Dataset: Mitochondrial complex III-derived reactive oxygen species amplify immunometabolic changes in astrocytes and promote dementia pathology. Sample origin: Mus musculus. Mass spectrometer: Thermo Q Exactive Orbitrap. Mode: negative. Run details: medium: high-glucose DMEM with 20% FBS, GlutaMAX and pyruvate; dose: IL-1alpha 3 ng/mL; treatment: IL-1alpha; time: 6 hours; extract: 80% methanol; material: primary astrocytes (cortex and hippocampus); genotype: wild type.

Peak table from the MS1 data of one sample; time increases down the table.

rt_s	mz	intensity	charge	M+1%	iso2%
770	127.004	5.8e4	-	-	-
770	233.154	5.4e4	-	-	-
770	129.092	4.9e4	-	-	-
770	294.871	4.6e4	-	-	-
770	216.013	4.2e4	-	-	-
770	150.019	3.7e4	-	-	-
770	179.035	3.7e4	-	-	-
770	149.035	3.5e4	-	-	-
770	128.030	2.9e4	-	-	-
771	137.940	1.6e5	-	-	-
771	95.976	1.5e5	-	-	-
771	103.004	1.4e5	-	-	-
771	96.995	9.8e4	-	-	-
771	210.007	9.2e4	-	-	-
771	199.170	6.5e4	-	-	-
771	165.055	6.4e4	-	-	-
771	166.018	5.7e4	-	-	-
771	512.838	5.1e4	-	-	-
771	142.025	4.6e4	-	-	-
771	159.965	4.4e4	-	-	-
771	197.012	3.8e4	-	-	-
771	654.760	3.7e4	-	-	-
771	172.062	3.7e4	-	-	-
771	200.056	3.5e4	-	-	-
771	155.071	3.4e4	-	-	-
771	83.014	3.1e4	-	-	-
771	199.007	2.6e4	-	-	-
772	608.837	1.8e5	-	-	-
772	123.009	1.3e5	-	-	-
772	632.782	9.4e4	-	-	-
772	164.071	9.3e4	-	-	-
772	268.988	8.9e4	-	-	-
772	480.981	4.9e4	-	-	-
772	611.799	4.7e4	-	-	-
772	215.033	4.4e4	-	-	-
772	154.975	4.2e4	-	-	-
772	644.907	3.4e4	-	-	-
772	199.001	2.8e4	-	-	-
773	124.004	1.4e5	-	-	-
773	428.855	9.4e4	-	-	-
773	330.879	7.4e4	-	-	-
773	138.031	6.6e4	-	-	-
773	94.972	6.1e4	-	-	-
773	171.041	4.2e4	-	-	-
773	518.844	4.1e4	-	-	-
773	730.754	3.9e4	-	-	-
773	179.884	3.2e4	-	-	-
773	140.071	3.2e4	-	-	-
775	510.859	2.8e5	-	-	-
775	133.008	2.6e5	-	-	-
775	387.010	2.0e5	-	-	-
775	157.123	1.4e5	-	-	-
775	532.841	9.8e4	-	-	-
775	171.102	8.2e4	-	-	-
775	630.818	8.1e4	-	-	-
775	305.032	6.8e4	-	-	-
775	242.985	6.3e4	-	-	-
775	100.040	5.4e4	-	-	-
775	414.885	5.1e4	-	-	-
775	87.045	4.6e4	-	-	-
775	296.894	4.2e4	-	-	-
775	143.054	4.0e4	-	-	-
775	336.876	2.7e4	-	-	-
775	169.087	2.6e4	-	-	-
776	434.864	1.1e5	-	-	-
776	114.056	7.8e4	-	-	-
776	538.818	7.3e4	-	-	-
776	804.784	5.8e4	-	-	-
776	133.040	3.9e4	-	-	-
776	188.056	3.8e4	-	-	-
777	534.804	2.0e5	-	-	-
777	177.078	7.7e4	-	-	-
777	125.044	6.9e4	-	-	-
777	826.761	5.0e4	-	-	-
777	173.082	4.9e4	-	-	-
777	526.832	4.3e4	-	-	-
777	150.002	3.2e4	-	-	-
777	100.946	2.9e4	-	-	-
777	636.795	2.6e4	-	-	-
778	117.056	8.5e4	-	-	-
778	157.050	7.6e4	-	-	-
778	425.080	7.2e4	-	-	-
778	180.066	3.2e4	-	-	-
778	248.023	2.7e4	-	-	-
780	167.035	5.7e4	-	-	-
780	728.787	5.7e4	-	-	-
780	458.852	5.7e4	-	-	-
780	379.955	5.5e4	-	-	-
780	163.051	3.9e4	-	-	-
780	434.930	3.8e4	-	-	-
780	163.061	3.5e4	-	-	-
781	281.978	2.5e5	-	-	-
781	98.025	2.4e5	-	-	-
781	96.966	2.2e5	-	-	-
781	126.031	1.1e5	-	-	-
781	90.028	6.6e4	-	-	-
781	308.098	6.3e4	-	-	-
781	129.031	5.7e4	-	-	-
781	135.971	5.4e4	-	-	-
781	350.949	4.5e4	-	-	-
781	149.994	4.0e4	-	-	-
781	552.802	3.7e4	-	-	-
781	101.036	3.6e4	-	-	-
781	180.030	3.3e4	-	-	-
782	336.954	1.2e5	-	-	-
782	144.066	1.2e5	-	-	-
782	125.035	1.1e5	-	-	-
782	532.825	9.9e4	-	-	-
782	162.020	9.5e4	-	-	-
782	232.939	8.1e4	-	-	-
782	331.947	7.0e4	-	-	-
782	138.031	6.6e4	-	-	-
782	434.851	6.5e4	-	-	-
782	106.041	5.7e4	-	-	-
782	97.041	5.0e4	-	-	-
782	391.966	4.3e4	-	-	-
782	254.936	3.7e4	-	-	-
782	138.971	3.3e4	-	-	-
783	136.040	9.3e4	-	-	-
783	102.056	9.1e4	-	-	-
783	94.990	7.5e4	-	-	-
783	101.061	6.9e4	-	-	-
783	336.886	6.5e4	-	-	-
783	187.097	5.8e4	-	-	-
783	131.071	5.7e4	-	-	-
783	115.008	5.0e4	-	-	-
783	145.025	4.3e4	-	-	-
783	116.043	3.5e4	-	-	-
783	350.937	3.2e4	-	-	-
783	454.838	2.9e4	-	-	-
785	196.013	1.4e5	-	-	-
785	72.993	1.2e5	-	-	-
785	252.973	1.1e5	-	-	-
785	290.981	8.7e4	-	-	-
785	215.004	6.7e4	-	-	-
785	142.014	4.4e4	-	-	-
785	161.035	4.2e4	-	-	-
785	127.999	3.3e4	-	-	-
786	141.019	1.3e5	-	-	-
786	95.025	9.4e4	-	-	-
786	701.941	5.3e4	-	-	-
786	168.030	5.2e4	-	-	-
786	823.885	4.2e4	-	-	-
786	179.046	4.1e4	-	-	-
786	139.999	4.0e4	-	-	-
786	201.135	3.8e4	-	-	-
787	116.035	3.2e5	-	-	-
787	133.021	2.9e5	-	-	-
787	821.888	2.2e5	-	-	-
787	132.975	1.4e5	-	-	-
787	158.910	6.5e4	-	-	-
787	941.843	6.5e4	-	-	-
787	628.370	5.7e4	-	-	-
787	135.031	5.5e4	-	-	-
787	82.041	4.3e4	-	-	-
788	241.012	1.8e5	-	-	-
788	137.035	1.7e5	-	-	-
788	308.992	1.1e5	-	-	-
788	919.865	1.1e5	1	37	-
788	147.020	7.2e4	-	-	-
788	843.868	6.6e4	-	-	-
788	157.062	5.5e4	-	-	-
788	171.139	5.5e4	-	-	-
788	253.093	5.2e4	-	-	-
788	351.104	4.9e4	-	-	-
788	268.916	4.5e4	-	-	-
788	386.969	3.8e4	-	-	-
788	193.072	3.0e4	-	-	-
788	303.012	3.0e4	-	-	-
790	146.025	1.9e5	-	-	-
790	319.043	9.4e4	-	-	-
790	96.009	8.3e4	-	-	-
790	661.978	5.4e4	-	-	-
791	272.947	8.6e4	-	-	-
791	735.403	6.1e4	2	87	-
791	822.890	6.0e4	-	-	-
792	282.462	3.2e5	-	-	-
792	118.051	3.2e5	-	-	-
792	674.922	2.4e5	2	49	-
792	252.490	2.1e5	-	-	-
792	626.435	1.1e5	1	48	-
792	272.480	8.8e4	-	-	-
792	321.480	6.7e4	-	-	-
792	781.454	5.2e4	-	-	-
792	724.411	4.9e4	-	-	-
792	315.957	4.8e4	-	-	-
792	832.876	4.3e4	-	-	-
793	516.972	3.4e5	2	42	-
793	264.976	2.2e5	2	32	-
793	286.478	1.8e5	2	36	-
793	576.946	1.7e5	2	68	-
793	316.954	1.6e5	-	-	-
793	338.988	1.2e5	-	-	-
793	260.860	7.8e4	-	-	-
793	563.933	6.6e4	-	-	-
793	830.442	5.0e4	1	74	-
793	784.885	4.5e4	-	-	-
793	235.991	4.0e4	-	-	-
793	573.963	3.4e4	-	-	-
794	603.965	3.2e5	1	14	-
